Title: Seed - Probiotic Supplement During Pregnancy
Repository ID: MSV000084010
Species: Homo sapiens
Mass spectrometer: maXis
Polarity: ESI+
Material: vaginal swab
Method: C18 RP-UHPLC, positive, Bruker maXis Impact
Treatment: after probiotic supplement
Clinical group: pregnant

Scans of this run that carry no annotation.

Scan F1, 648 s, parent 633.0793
115.9622	3
174.0684	9
211.0219	3
247.0454	4
307.1141	3
481.2219	3
505.3283	8
563.3729	8
621.4174	10
628.7719	3
629.0904	12
629.4268	56
629.7640	100
630.0999	40
630.4292	5
630.7645	7
631.0943	6
631.4394	4

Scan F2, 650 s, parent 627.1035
124.0842	3
155.0750	3
174.0704	6
175.0666	3
203.0922	4
262.1298	3
351.9546	3
355.0696	4
438.2912	3
447.2917	3
457.9861	4
477.9919	4
542.0081	11
560.0148	5
622.0308	3
623.0378	5
624.0331	100
625.0383	15

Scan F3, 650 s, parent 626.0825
351.9575	1
393.9691	3
394.9745	2
415.9702	1
416.9743	1
456.9875	2
475.9930	2
476.9971	2
477.9970	2
478.9910	3
540.0063	3
541.0101	12
542.0115	2
558.0142	1
559.0207	4
622.0284	7
623.0325	100
624.0348	25

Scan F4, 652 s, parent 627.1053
115.9589	4
174.0687	6
203.0923	4
232.1080	4
247.0465	4
355.0685	4
389.2457	4
395.9775	5
447.2956	5
467.3174	4
477.9983	5
478.9871	5
542.0126	15
622.0242	5
623.0314	9
624.0334	100
625.0361	19
625.3187	4

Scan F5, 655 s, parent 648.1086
119.9534	4
190.8969	4
262.1302	4
337.1037	7
423.1904	4
648.1050	100

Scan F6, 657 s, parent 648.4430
191.0248	2
232.1114	2
261.1366	2
337.1054	2
648.4423	100

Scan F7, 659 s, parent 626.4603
332.9599	1
333.9502	2
393.9691	3
394.9774	2
415.9712	1
456.9858	2
476.9992	2
477.9940	2
478.9955	4
479.9941	1
540.0152	2
541.0103	13
542.0031	2
559.0189	2
560.0286	2
622.0243	3
623.0321	100
624.0349	31

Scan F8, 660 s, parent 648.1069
115.9605	1
175.0686	1
337.1003	1
438.2899	1
563.3713	1
597.3162	1
648.1074	100

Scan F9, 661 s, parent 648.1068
115.9638	1
117.0897	1
174.0692	1
313.1960	1
337.1013	1
389.2516	1
505.3384	1
563.3713	1
622.4302	1
648.1069	100

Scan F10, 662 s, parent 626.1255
331.9476	1
332.9509	1
393.9701	2
394.9752	3
414.9781	2
415.9715	1
456.9920	1
476.9981	2
477.9883	3
478.9897	3
540.0079	3
541.0104	11
542.0096	2
558.0181	1
559.0230	4
622.0300	8
623.0328	100
624.0345	25

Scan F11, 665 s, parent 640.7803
117.0891	46
186.1206	32
313.1988	38
331.2063	31
351.2233	34
380.2442	83
389.2511	77
409.2668	100
409.7659	38
438.2873	72
438.7905	43
447.2929	68
467.3062	74
467.8106	40
496.3276	47
505.3370	33
525.3521	50
621.4222	32

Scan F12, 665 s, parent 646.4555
117.0896	54
117.9584	83
203.0913	43
331.2080	70
389.2487	69
409.2650	100
409.7669	41
438.2827	80
439.8000	43
447.2980	76
496.3254	43
554.8677	41
563.3804	45
612.6503	43
621.4160	87
622.4310	74
643.4464	40

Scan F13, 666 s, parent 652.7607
117.9565	3
189.0049	5
190.9995	3
249.0618	6
307.1042	3
337.1024	7
365.1436	5
447.2959	3
505.3412	8
621.4193	5
648.4427	4
648.7747	17
649.1085	100
649.4443	83
649.7757	41
650.1188	8
650.4430	5
652.7629	12

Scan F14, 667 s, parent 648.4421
117.0899	1
447.2905	1
621.4193	1
648.4427	100

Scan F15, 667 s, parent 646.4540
117.0894	52
331.2075	62
380.2458	38
389.2471	62
447.2911	70
467.8117	32
487.3271	33
496.3256	66
505.3362	100
506.3474	35
554.3752	38
563.3746	32
643.7970	36

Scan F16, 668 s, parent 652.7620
117.9592	6
191.0173	5
249.0619	7
337.1009	7
365.1511	5
423.1993	4
447.2933	4
505.3262	4
597.3141	5
621.4147	5
622.4228	4
648.4447	10
648.7757	16
649.1107	87
649.4445	100
649.7793	38
650.1111	8
650.4460	4

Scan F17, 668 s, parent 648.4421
648.1069	90
648.3204	1
648.4413	100
648.5212	1
648.7761	58

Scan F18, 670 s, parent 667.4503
117.9570	4
119.9529	4
190.9034	4
232.1129	5
648.1027	15
648.4438	19
648.7792	12
649.1061	4
667.4518	100

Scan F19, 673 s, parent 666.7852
312.2919	2
365.1398	2
648.1052	5
648.4495	6
649.1131	3
666.7831	100

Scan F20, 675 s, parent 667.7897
107.9652	1
409.2701	1
505.3345	1
525.3503	1
648.0999	1
648.4382	1
662.5652	1
667.7891	100

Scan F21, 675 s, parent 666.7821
380.2416	3
648.1036	3
648.4456	2
649.4535	3
661.7770	2
666.7839	100

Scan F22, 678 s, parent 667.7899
662.5499	1
667.7891	100

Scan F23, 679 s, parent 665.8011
158.9650	53
351.2269	48
380.2460	47
389.2492	98
400.2669	51
438.7910	100
663.1362	54
663.4755	73

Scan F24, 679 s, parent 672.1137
667.7881	9
668.1181	17
668.4600	100
668.7916	98
669.1263	47
669.4570	10
669.7977	3
672.1186	13

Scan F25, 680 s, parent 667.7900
666.7837	3
667.1164	4
667.4550	85
667.5741	1
667.6445	1
667.7894	100
667.9185	1
668.1239	61
668.2249	1

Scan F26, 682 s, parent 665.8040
186.1231	65
351.2244	75
389.2451	80
409.7689	83
438.2899	62
447.2899	55
467.2914	67
496.3281	100
505.3299	53
525.3498	57
563.3741	65
648.4252	55
663.2277	53
663.3367	58

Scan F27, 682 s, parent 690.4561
330.8469	4
667.4562	56
667.7905	100
668.1207	61
668.4583	27
668.7931	7
669.1428	3
686.8045	4
687.1379	6
687.4685	7

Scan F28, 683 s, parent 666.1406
158.9615	57
389.2548	64
409.2742	84
438.2817	87
438.7935	59
447.2920	81
467.8062	59
496.3349	90
496.8308	73
505.3337	59
525.8585	78
554.3771	65
563.3763	97
583.4021	71
662.5620	100
663.4630	65

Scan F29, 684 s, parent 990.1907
226.9468	3
990.1939	100

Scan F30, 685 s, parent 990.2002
90.9761	3
667.7932	3
990.1927	100

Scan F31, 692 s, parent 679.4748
129.9854	5
158.9607	7
226.9498	10
238.9909	5
270.9791	7
351.2283	8
379.2357	6
437.2761	7
438.2730	6
467.3023	7
467.8140	6
495.3166	7
496.3511	6
583.3831	6
676.7866	52
677.1218	100
677.4557	45
677.7878	20

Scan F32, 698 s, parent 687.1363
685.4397	2
687.1365	100

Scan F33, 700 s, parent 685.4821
117.0871	41
129.9845	48
158.9606	42
226.9507	100
380.2444	86
389.2490	56
409.2661	45
438.2847	63
467.3036	48
467.8136	44
642.9981	40
682.5425	62
683.4108	39

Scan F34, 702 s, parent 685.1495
158.9589	94
197.1109	74
226.9472	90
380.7522	73
409.2627	88
437.2792	62
438.7933	97
447.2937	76
467.3107	90
525.3425	61
554.8816	62
563.3698	100
681.5889	93
682.1006	64
682.1417	69

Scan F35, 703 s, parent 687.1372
685.4338	1
687.1373	100

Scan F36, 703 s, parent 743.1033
129.9885	5
158.9630	13
226.9478	5
265.9600	12
686.8052	100
687.1378	82
687.4713	70
687.8110	23
688.1348	7

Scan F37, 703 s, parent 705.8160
90.9747	3
158.9615	7
226.9499	8
265.9606	3
686.8041	72
687.0665	2
687.1370	100
687.4719	53
687.8055	21
688.1386	3
705.8135	26

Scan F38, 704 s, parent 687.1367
685.4373	1
687.1367	100

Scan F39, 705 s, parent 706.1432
90.9757	3
135.0008	4
158.9607	5
200.9510	4
218.9204	2
226.9488	9
265.9594	6
686.8020	99
687.1357	100
687.4701	48
687.8040	25
688.1334	10
688.4736	2
706.1500	34

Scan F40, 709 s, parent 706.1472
135.0007	4
158.9606	4
216.9201	4
226.9487	9
430.0849	2
686.8018	65
687.1362	76
687.4703	43
687.8051	15
688.1392	7
688.4702	4
706.1479	100

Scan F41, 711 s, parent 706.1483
90.9734	2
129.9844	2
158.9625	4
216.9204	3
226.9499	8
265.9567	3
686.7328	2
686.8028	40
687.1335	40
687.4723	21
687.8063	7
688.1376	2
703.4570	2
706.1472	100

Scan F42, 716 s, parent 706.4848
90.9741	1
129.9834	1
134.9983	1
158.9656	1
200.9494	2
216.9165	1
226.9483	2
389.2535	1
686.8014	5
687.1401	5
687.4268	1
687.4715	3
687.7991	1
696.3505	1
706.4836	100

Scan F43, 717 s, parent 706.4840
129.9874	1
158.9617	1
216.9199	1
226.9464	1
686.8040	1
687.1348	2
687.4753	2
687.8136	1
706.4830	100

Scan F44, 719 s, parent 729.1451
90.9735	4
158.9610	7
216.9185	10
226.9488	13
265.9664	6
685.4318	12
686.4343	5
705.8116	4
706.1522	66
706.4863	100
706.8212	69
707.1554	37
707.4807	8
708.1535	4
725.5062	5

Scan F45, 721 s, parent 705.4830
90.9735	19
129.9837	14
158.9617	25
216.9151	13
218.9196	22
226.9505	33
389.2489	15
438.7889	15
447.2989	18
686.8042	30
687.4851	12
698.0382	12
702.4323	12
705.4767	100

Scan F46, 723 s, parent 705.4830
90.9768	19
134.9995	24
158.9615	19
206.8920	29
216.9226	39
226.9487	84
409.2717	17
447.2992	22
496.8252	17
497.3282	16
705.4799	100
